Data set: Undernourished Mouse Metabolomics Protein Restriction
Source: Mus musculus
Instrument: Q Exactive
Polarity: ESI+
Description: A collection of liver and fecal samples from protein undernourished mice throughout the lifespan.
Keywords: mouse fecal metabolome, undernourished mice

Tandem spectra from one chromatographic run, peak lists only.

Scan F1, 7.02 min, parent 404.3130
Major [>30%] | 67.0562; 81.0723; 93.0724; 121.1048; 277.2234; 351.2636; 369.2741
Moderate [5-30%] | 69.0720; 79.0565; 91.0568; 95.0883; 105.0731; 107.0888; 135.1207

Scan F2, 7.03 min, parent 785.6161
Major [>30%] | 357.2889
Moderate [5-30%] | 81.0723; 93.0726; 95.0883; 107.0887; 109.1044; 119.0890; 121.1049; 133.1050; 135.1208; 147.1211; 161.1369; 215.1857; 339.2775

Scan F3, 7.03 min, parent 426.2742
Major [>30%] | 285.2506
Moderate [5-30%] | 57.0718; 62.0620; 71.0876; 81.0723; 85.1037; 95.0882; 155.0151; 254.2549; 365.2188
Minor [<5%] | 57.0354; 67.0563; 69.0720; 408.2619

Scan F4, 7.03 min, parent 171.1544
Major [>30%] | 72.0465; 89.0735; 171.1541
Moderate [5-30%] | 55.0561; 83.0879
Minor [<5%] | 64.0737; 126.1065

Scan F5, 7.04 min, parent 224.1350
Major [>30%] | 93.0726; 113.9671; 165.0593; 224.1346
Moderate [5-30%] | 58.0671; 60.0828; 79.0566; 91.0568; 97.9717; 119.0528; 121.0684; 131.9781; 141.9628; 159.9740

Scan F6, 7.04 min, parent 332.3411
Major [>30%] | 119.0891; 332.3406
Moderate [5-30%] | 58.0671; 91.0569; 212.2434
Minor [<5%] | 93.0725; 104.0650; 117.0733; 214.2592

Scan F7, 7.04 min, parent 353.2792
Major [>30%] | 67.0563; 79.0566; 81.0723; 93.0726; 95.0883; 107.0887; 109.1044; 121.1046; 243.2173; 261.2287
Moderate [5-30%] | 91.0571; 131.0893; 135.1210; 149.1368

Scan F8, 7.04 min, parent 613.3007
Major [>30%] | 126.0256; 209.1387; 337.2613; 462.2815; 480.2906; 498.3040
Moderate [5-30%] | 81.0722; 107.0885; 145.1054; 157.1060; 208.0702; 227.1492; 319.2500; 516.3113

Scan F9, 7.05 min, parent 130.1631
Major [>30%] | 87.0066; 88.1146; 130.1629
Moderate [5-30%] | 57.0718; 74.0258; 74.0986; 78.0010; 113.9671
Minor [<5%] | 69.9355; 69.9674; 84.0831; 91.0802; 96.0120

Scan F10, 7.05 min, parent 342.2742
Major [>30%] | 67.0563; 79.0565; 81.0723; 91.0570; 93.0726; 95.0883; 105.0731; 107.0886; 119.0891; 121.1047; 159.1214; 161.1372; 173.1373; 289.2242

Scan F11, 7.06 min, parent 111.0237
Major [>30%] | 88.0068; 97.0124
Moderate [5-30%] | 70.0672; 83.0627; 87.0065; 93.0471
Minor [<5%] | 69.0464; 69.8994; 88.0876; 111.0243

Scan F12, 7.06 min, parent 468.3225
Major [>30%] | 86.0989; 104.1101; 184.0787; 468.3217
Moderate [5-30%] | 60.0827; 125.0035; 450.3107
Minor [<5%] | 57.0718; 71.0751; 71.0876; 85.1036; 95.0884; 98.9870; 107.0888

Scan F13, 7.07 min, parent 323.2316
Major [>30%] | 57.0354; 85.0672; 95.0519; 113.0630; 291.2032
Moderate [5-30%] | 67.0563; 79.0565; 81.0722; 91.0570; 93.0726; 109.0679; 135.0844; 145.1052; 273.1926

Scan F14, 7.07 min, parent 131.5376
Major [>30%] | 86.0989; 88.0068; 97.0124
Moderate [5-30%] | 115.9676
Minor [<5%] | 57.9366; 68.9954; 69.0719; 72.0826; 79.0013; 87.0064; 89.1180; 111.0236; 116.9754

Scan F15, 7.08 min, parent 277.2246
Major [>30%] | 67.0563; 79.0565; 81.0724; 93.0726; 107.0888; 121.1048; 135.1207; 277.2243
Moderate [5-30%] | 55.0561; 69.0719; 91.0568; 95.0882; 105.0725; 149.1370

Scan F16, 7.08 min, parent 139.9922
Major [>30%] | 116.9754
Moderate [5-30%] | 57.9367; 58.0670; 70.0670; 83.0627
Minor [<5%] | 55.0309; 98.9637

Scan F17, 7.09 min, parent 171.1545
Major [>30%] | 72.0465; 89.0735; 171.1542
Moderate [5-30%] | 55.0562; 83.0880

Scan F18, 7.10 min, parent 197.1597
Major [>30%] | 57.0718; 141.0953; 197.1596
Moderate [5-30%] | 83.0516; 95.0884
Minor [<5%] | 81.0718; 91.0569; 94.8706; 99.0836; 102.0693; 123.0841; 127.0796; 139.0205; 155.8046

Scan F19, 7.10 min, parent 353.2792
Major [>30%] | 67.0563; 79.0566; 81.0722; 93.0726; 95.0883; 107.0887; 109.1043; 121.1047; 135.1208; 243.2177; 261.2288
Moderate [5-30%] | 91.0568; 131.0896; 149.1367

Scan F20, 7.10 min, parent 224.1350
Major [>30%] | 93.0726; 113.9670; 165.0594; 224.1345
Moderate [5-30%] | 56.9441; 58.0671; 72.9395; 79.0566; 91.0569; 97.9717; 121.0683; 131.9784; 141.9629; 159.9736

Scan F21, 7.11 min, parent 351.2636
Major [>30%] | 57.0354; 67.0563; 79.0565; 81.0722; 91.0570; 93.0726; 95.0883; 105.0731; 107.0887; 121.1049; 133.1050; 147.1214; 259.2131; 351.2629

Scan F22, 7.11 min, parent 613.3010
Major [>30%] | 126.0256; 337.2635; 462.2809; 480.2904; 498.3020
Moderate [5-30%] | 81.0723; 95.0881; 105.0730; 119.0891; 208.0703; 209.1387; 227.1495; 319.2512; 516.3145

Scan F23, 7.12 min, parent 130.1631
Major [>30%] | 87.0066; 88.1147; 130.1629
Moderate [5-30%] | 57.0718; 74.0258; 74.0986; 78.0012; 113.9671
Minor [<5%] | 51.9106; 84.0467; 84.0834; 86.0087; 96.0123

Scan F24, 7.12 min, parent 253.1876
Major [>30%] | 67.0563; 79.0564; 81.0722; 91.0568; 95.0518; 97.0678; 105.0727; 179.1482; 221.1601
Moderate [5-30%] | 71.0512; 93.0726; 95.0884; 107.0525; 185.1377

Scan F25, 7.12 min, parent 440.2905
Major [>30%] | 299.2669
Moderate [5-30%] | 57.0354; 57.0718; 67.0564; 69.0720; 71.0876; 81.0723; 83.0879; 85.1036; 95.0883; 109.1044
Minor [<5%] | 55.0561; 97.1042; 123.1208

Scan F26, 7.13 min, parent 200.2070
Major [>30%] | 200.2068
Moderate [5-30%] | 57.0717; 74.0985; 88.0782; 128.9543; 130.1630; 144.1427
Minor [<5%] | 55.9362; 67.0561; 70.0673; 71.0513; 156.9857

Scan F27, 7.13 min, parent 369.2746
Major [>30%] | 57.0355; 67.0563; 79.0566; 81.0723; 91.0570; 93.0726; 95.0884; 105.0732; 107.0888; 121.1046; 135.1211; 259.2133; 277.2241; 351.2631

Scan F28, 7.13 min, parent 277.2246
Major [>30%] | 79.0565; 81.0723; 93.0726; 107.0887; 121.1048; 135.1208; 277.2242
Moderate [5-30%] | 55.0561; 67.0563; 69.0719; 91.0569; 95.0883; 105.0729; 149.1369

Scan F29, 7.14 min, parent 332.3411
Major [>30%] | 58.0670; 91.0569; 332.3404
Moderate [5-30%] | 240.2755
Minor [<5%] | 203.1339; 259.1976; 279.2408

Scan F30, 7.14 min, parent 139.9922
Major [>30%] | 57.9367; 58.0670; 116.9754
Moderate [5-30%] | 69.0719; 70.0674; 83.0628; 119.0914
Minor [<5%] | 108.0480; 113.0850

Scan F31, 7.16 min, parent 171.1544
Major [>30%] | 72.0465; 89.0735; 171.1541
Moderate [5-30%] | 55.0562; 83.0879
Minor [<5%] | 61.0472

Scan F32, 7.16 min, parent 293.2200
Major [>30%] | 95.0520; 293.2199
Moderate [5-30%] | 55.0560; 67.0563; 79.0563; 81.0356; 81.0722; 91.0570; 93.0727; 95.0881; 99.0835; 151.1163; 223.1392; 275.2082

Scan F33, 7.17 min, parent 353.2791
Major [>30%] | 67.0563; 79.0565; 81.0723; 93.0726; 95.0883; 107.0887; 121.1048; 243.2178; 261.2287
Moderate [5-30%] | 91.0569; 105.0731; 109.1044; 135.1209; 149.1367

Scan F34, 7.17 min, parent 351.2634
Major [>30%] | 67.0563; 71.0877; 79.0566; 81.0723; 91.0568; 93.0726; 95.0882; 105.0730; 107.0886; 121.1049; 135.1208; 179.1483; 277.2242; 351.2631

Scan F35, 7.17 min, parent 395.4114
Major [>30%] | 58.0671; 84.0832; 123.1205; 395.4108
Moderate [5-30%] | 81.0723; 256.2710; 322.3196; 378.3843
Minor [<5%] | 57.0718; 67.0563; 95.0884; 140.1474

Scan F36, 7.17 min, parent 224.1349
Major [>30%] | 93.0726; 113.9670; 165.0594; 224.1345
Moderate [5-30%] | 56.9441; 58.0670; 72.9393; 79.0565; 91.0568; 97.9716; 121.0683; 131.9782; 141.9629; 159.9737

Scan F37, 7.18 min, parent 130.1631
Major [>30%] | 87.0066; 88.1147; 130.1630
Moderate [5-30%] | 57.0719; 74.0986; 78.0010; 113.9671
Minor [<5%] | 74.0258; 84.0833; 86.0989; 96.0120

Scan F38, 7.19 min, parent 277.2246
Major [>30%] | 67.0563; 79.0565; 81.0722; 91.0569; 93.0726; 107.0886; 121.1047; 135.1208; 277.2241
Moderate [5-30%] | 55.0561; 69.0718; 95.0882; 105.0731; 149.1366

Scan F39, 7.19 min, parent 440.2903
Major [>30%] | 299.2668
Moderate [5-30%] | 57.0354; 57.0717; 67.0562; 69.0718; 71.0876; 81.0721; 85.1037; 95.0882; 109.1040; 299.2999
Minor [<5%] | 55.0561; 83.0870; 149.1013

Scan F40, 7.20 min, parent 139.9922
Major [>30%] | 58.0671; 116.9754
Moderate [5-30%] | 57.9368; 69.0721; 70.0673; 71.9161; 83.0631

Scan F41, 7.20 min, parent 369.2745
Major [>30%] | 55.0561; 57.0354; 67.0563; 79.0566; 81.0722; 91.0568; 93.0727; 95.0884; 105.0731; 107.0888; 121.1048; 259.2120; 277.2241; 351.2630

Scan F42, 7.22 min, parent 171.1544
Major [>30%] | 72.0465; 89.0735; 171.1542
Moderate [5-30%] | 55.0561; 83.0879
Minor [<5%] | 96.9168; 117.1431

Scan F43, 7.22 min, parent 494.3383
Major [>30%] | 86.0989; 104.1100; 125.0034; 184.0788; 494.3381
Moderate [5-30%] | 60.0828; 69.0721; 71.0751; 476.3257
Minor [<5%] | 55.0560; 81.0722; 95.0885; 98.9867; 430.1896

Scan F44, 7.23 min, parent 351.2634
Major [>30%] | 67.0564; 79.0566; 81.0723; 91.0569; 93.0726; 95.0883; 105.0729; 107.0886; 119.0892; 133.1051; 259.2127; 277.2239; 351.2629
Moderate [5-30%] | 121.1048

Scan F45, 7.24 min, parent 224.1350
Major [>30%] | 93.0727; 113.9671; 165.0594; 224.1346
Moderate [5-30%] | 56.9442; 58.0671; 72.9393; 79.0566; 91.0569; 97.9717; 121.0685; 131.9780; 141.9628; 159.9738

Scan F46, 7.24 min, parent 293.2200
Major [>30%] | 219.1807
Moderate [5-30%] | 57.0354; 67.0563; 79.0565; 81.0722; 91.0569; 93.0726; 95.0882; 105.0730; 107.0887; 119.0891; 131.0894; 133.1051; 275.2084

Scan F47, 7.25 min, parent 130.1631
Major [>30%] | 87.0066; 88.1146; 130.1629
Moderate [5-30%] | 57.0718; 74.0986; 78.0010; 113.9672
Minor [<5%] | 74.0257; 84.0833; 85.0670; 86.0087; 96.0120

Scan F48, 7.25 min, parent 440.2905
Major [>30%] | 299.2667
Moderate [5-30%] | 57.0718; 62.0620; 69.0719; 71.0876; 81.0722; 85.1037; 95.0883; 268.2709; 379.2349; 422.2777
Minor [<5%] | 57.0354; 83.0879; 109.1044

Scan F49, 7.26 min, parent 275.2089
Major [>30%] | 105.0730; 219.1809; 275.2083
Moderate [5-30%] | 57.0354; 67.0562; 79.0566; 81.0723; 91.0569; 93.0727; 95.0882; 117.0734; 119.0889; 133.1051; 147.1210

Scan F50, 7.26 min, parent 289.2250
Major [>30%] | 91.0569; 105.0730; 119.0891; 159.1215; 289.2244
Moderate [5-30%] | 81.0722; 93.0726; 95.0884; 133.1051; 145.1051; 147.1209; 161.1369; 173.1377; 257.1966

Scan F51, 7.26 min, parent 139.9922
Major [>30%] | 116.9754
Moderate [5-30%] | 57.9367; 58.0671; 69.0718; 70.0671; 72.0828; 81.0276; 83.0628; 98.9641

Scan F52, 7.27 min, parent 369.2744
Major [>30%] | 67.0563; 71.0877; 79.0566; 81.0722; 93.0726; 95.0883; 99.0834; 107.0885; 135.1210; 179.1484; 277.2246; 351.2633
Moderate [5-30%] | 55.0561; 121.1049

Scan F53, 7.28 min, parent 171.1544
Major [>30%] | 72.0466; 89.0736; 171.1542
Moderate [5-30%] | 55.0561; 83.0879
Minor [<5%] | 57.9276; 75.9749; 77.0513

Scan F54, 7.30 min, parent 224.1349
Major [>30%] | 93.0726; 113.9671; 141.9628; 159.9738; 165.0596; 224.1346
Moderate [5-30%] | 56.9441; 58.0671; 72.9393; 79.0566; 91.0569; 97.9717; 121.0684; 200.9780

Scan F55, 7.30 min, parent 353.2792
Major [>30%] | 67.0563; 79.0566; 81.0723; 93.0727; 95.0884; 107.0885; 121.1049; 243.2170; 261.2286
Moderate [5-30%] | 91.0571; 105.0732; 109.1045; 135.1210; 149.1371

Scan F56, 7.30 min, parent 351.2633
Major [>30%] | 67.0563; 69.0720; 79.0564; 81.0359; 81.0723; 93.0727; 95.0519; 95.0882; 151.1166; 277.2241; 351.2624
Moderate [5-30%] | 55.0560; 91.0570; 105.0729

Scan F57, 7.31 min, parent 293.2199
Major [>30%] | 55.0562; 67.0564; 79.0565; 81.0723; 91.0570; 93.0726; 95.0885; 105.0730; 107.0525; 107.0887; 119.0890; 149.1007; 275.2086
Moderate [5-30%] | 293.2203

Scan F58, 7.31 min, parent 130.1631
Major [>30%] | 87.0067; 88.1147; 130.1630
Moderate [5-30%] | 57.0718; 74.0259; 74.0986; 78.0011; 113.9674
Minor [<5%] | 70.0671; 84.0415; 84.0831; 86.0091; 96.0125; 123.9468

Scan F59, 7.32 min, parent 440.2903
Major [>30%] | 299.2667
Moderate [5-30%] | 57.0718; 62.0620; 69.0719; 71.0875; 81.0723; 85.1038; 95.0882; 98.9869; 268.2721; 379.2356; 422.2804
Minor [<5%] | 57.0353; 155.0151

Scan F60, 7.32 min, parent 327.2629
Major [>30%] | 67.0564; 69.0719; 71.0512; 79.0566; 81.0723; 91.0568; 93.0727; 95.0882; 105.0728; 107.0888; 121.1048; 135.1213; 186.2272; 277.2251

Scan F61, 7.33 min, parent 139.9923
Major [>30%] | 58.0670; 116.9754
Moderate [5-30%] | 55.0310; 57.9368; 70.0671; 83.0628; 122.8849; 131.8237
Minor [<5%] | 65.9781

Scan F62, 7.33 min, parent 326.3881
Major [>30%] | 326.3874
Moderate [5-30%] | 57.0718; 81.0724; 186.2272
Minor [<5%] | 58.0670; 67.0561; 79.0565; 93.0729; 95.0516; 95.0883; 152.0665; 153.0746; 233.0432; 261.9027

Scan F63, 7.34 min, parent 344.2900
Major [>30%] | 55.0561; 67.0563; 71.0876; 79.0565; 81.0722; 93.0726; 95.0883; 97.1041; 99.0834; 107.0887; 125.0998; 203.1337; 277.2242; 309.2512

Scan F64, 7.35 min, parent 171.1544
Major [>30%] | 72.0465; 89.0736; 171.1542
Moderate [5-30%] | 55.0561; 83.0880
Minor [<5%] | 147.0099

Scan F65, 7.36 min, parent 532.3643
Major [>30%] | 67.0563; 79.0565; 81.0723; 93.0726; 95.0883; 107.0887; 109.1044; 121.1048; 243.2177; 261.2287; 335.2678; 353.2784
Moderate [5-30%] | 135.1208; 149.1370

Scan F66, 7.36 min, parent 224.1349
Major [>30%] | 93.0726; 113.9670; 141.9627; 159.9738; 165.0594; 224.1346
Moderate [5-30%] | 56.9441; 58.0670; 72.9393; 79.0565; 91.0570; 97.9716; 121.0684; 131.9781

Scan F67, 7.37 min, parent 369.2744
Major [>30%] | 67.0563; 69.0720; 81.0359; 81.0723; 151.1162; 277.2241; 351.2633
Moderate [5-30%] | 55.0561; 79.0566; 93.0726; 95.0520; 95.0882; 107.0886; 133.1049

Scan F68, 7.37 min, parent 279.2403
Major [>30%] | 67.0563; 81.0722; 95.0883; 109.1047; 149.0277; 201.0522; 219.0634; 279.2395
Moderate [5-30%] | 69.0719; 93.0723; 107.0888; 123.1203; 137.1364; 173.0568

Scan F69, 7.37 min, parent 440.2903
Major [>30%] | 299.2667
Moderate [5-30%] | 57.0718; 62.0620; 71.0877; 85.1037; 95.0883; 268.2714; 379.2343
Minor [<5%] | 69.0720; 81.0722; 98.9869; 109.1043; 155.0148; 422.2794

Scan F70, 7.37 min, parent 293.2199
Major [>30%] | 55.0562; 67.0563; 79.0564; 81.0723; 93.0727; 105.0730; 275.2085
Moderate [5-30%] | 91.0569; 95.0882; 107.0886; 119.0889; 121.1048; 133.1050; 149.1007

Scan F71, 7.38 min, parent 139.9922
Major [>30%] | 58.0672; 116.9755
Moderate [5-30%] | 57.9368; 69.0721; 83.0629

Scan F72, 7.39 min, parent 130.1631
Major [>30%] | 87.0066; 88.1147; 130.1629
Moderate [5-30%] | 57.0718; 74.0985; 78.0010; 113.9670
Minor [<5%] | 68.9953; 74.0259; 84.0832; 86.0089; 86.0635; 96.0120

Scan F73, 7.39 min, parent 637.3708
Major [>30%] | 126.0258; 462.2800
Moderate [5-30%] | 95.0886; 107.0887; 119.0892; 157.1053; 159.1211; 185.1383; 199.1538; 209.1383; 227.1495; 319.2508; 337.2620; 480.2924

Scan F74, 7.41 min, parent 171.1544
Major [>30%] | 72.0465; 89.0736; 171.1542
Moderate [5-30%] | 55.0562; 83.0880
Minor [<5%] | 100.9212

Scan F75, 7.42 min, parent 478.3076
Major [>30%] | 62.0620; 67.0563; 81.0722; 95.0881; 337.2834
Moderate [5-30%] | 55.0561; 69.0720; 79.0564; 83.0877; 93.0725; 107.0887; 109.1043; 149.1004; 306.2870

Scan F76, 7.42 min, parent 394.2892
Major [>30%] | 81.0722; 95.0884; 107.0888; 109.1044; 121.1048; 122.0305
Moderate [5-30%] | 67.0563; 69.0720; 79.0564; 93.0726; 123.1203; 135.1209; 149.1365; 335.1605

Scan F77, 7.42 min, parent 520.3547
Major [>30%] | 86.0989; 104.1100; 125.0035; 184.0787; 520.3547
Moderate [5-30%] | 60.0827; 71.0751; 502.3434
Minor [<5%] | 55.0561; 67.0562; 69.0719; 81.0723; 95.0882; 98.9868

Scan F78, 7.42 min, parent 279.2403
Major [>30%] | 67.0563; 81.0722; 95.0883; 279.2398
Moderate [5-30%] | 55.0561; 69.0720; 79.0565; 93.0726; 109.1044; 123.1204; 137.1366; 149.0276; 201.0519; 219.0632

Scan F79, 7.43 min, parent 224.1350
Major [>30%] | 93.0726; 113.9671; 141.9629; 159.9739; 165.0595; 224.1346
Moderate [5-30%] | 56.9442; 58.0671; 72.9392; 79.0565; 91.0568; 97.9717; 121.0684; 131.9780

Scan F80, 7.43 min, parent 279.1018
Major [>30%] | 67.0563; 81.0722; 95.0883; 109.1044
Moderate [5-30%] | 55.0561; 69.0719; 79.0565; 93.0727; 107.0887; 121.1047; 123.1204; 137.1365; 173.1377; 279.1012

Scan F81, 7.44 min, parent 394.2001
Major [>30%] | 81.0722; 95.0882; 335.1609
Moderate [5-30%] | 67.0563; 69.0719; 107.0886; 109.1049; 121.1048; 122.0305; 131.0042; 140.9890; 169.0205; 174.9946; 189.0108

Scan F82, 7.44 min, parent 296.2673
Major [>30%] | 67.0562; 81.0723; 95.0884; 109.1042; 279.2390
Moderate [5-30%] | 55.0561; 57.0717; 69.0721; 79.0567; 93.0726; 107.0885; 123.1205; 137.1366; 141.1318

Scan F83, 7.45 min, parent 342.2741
Major [>30%] | 67.0563; 69.0719; 79.0565; 81.0723; 91.0569; 93.0727; 95.0882; 105.0729; 107.0887; 109.1043; 119.0890; 121.1048; 133.1053; 275.2077

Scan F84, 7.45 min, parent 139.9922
Major [>30%] | 58.0670; 116.9753
Moderate [5-30%] | 55.0311; 57.9367; 69.0719; 72.0829; 83.0628
Minor [<5%] | 58.9982; 70.0670; 83.0547

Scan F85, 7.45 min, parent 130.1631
Major [>30%] | 87.0066; 88.1146; 130.1629
Moderate [5-30%] | 57.0718; 74.0258; 74.0986; 78.0011; 113.9671
Minor [<5%] | 84.0753; 84.0832; 86.0087; 96.0122; 112.9697

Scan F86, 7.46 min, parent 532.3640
Major [>30%] | 67.0563; 79.0565; 81.0722; 93.0726; 95.0883; 107.0885; 109.1045; 121.1048; 135.1207; 243.2178; 261.2286; 353.2782
Moderate [5-30%] | 91.0570; 149.1370

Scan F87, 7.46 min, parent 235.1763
Major [>30%] | 86.0989; 235.1767
Moderate [5-30%] | 57.0718; 179.1121
Minor [<5%] | 58.0670; 123.0480; 127.9521

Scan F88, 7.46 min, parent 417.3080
Major [>30%] | 60.0463; 106.0530; 116.0374; 145.0651; 312.2624; 399.2972
Moderate [5-30%] | 55.0560; 69.0720; 83.0879; 88.0420; 163.0764; 237.2281; 284.2664; 381.2851

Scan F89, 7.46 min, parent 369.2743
Major [>30%] | 67.0564; 69.0720; 79.0566; 81.0358; 81.0723; 277.2242; 351.2631
Moderate [5-30%] | 91.0569; 93.0726; 95.0519; 95.0885; 105.0730; 107.0883; 151.1163

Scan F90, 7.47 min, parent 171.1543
Major [>30%] | 72.0465; 89.0735; 171.1542
Moderate [5-30%] | 55.0561; 83.0880
Minor [<5%] | 57.0555

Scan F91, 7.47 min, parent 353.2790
Major [>30%] | 67.0563; 71.0876; 79.0565; 81.0723; 93.0725; 95.0883; 99.0834; 107.0887; 109.1047; 261.2289; 353.2787
Moderate [5-30%] | 55.0561; 121.1046; 135.1208
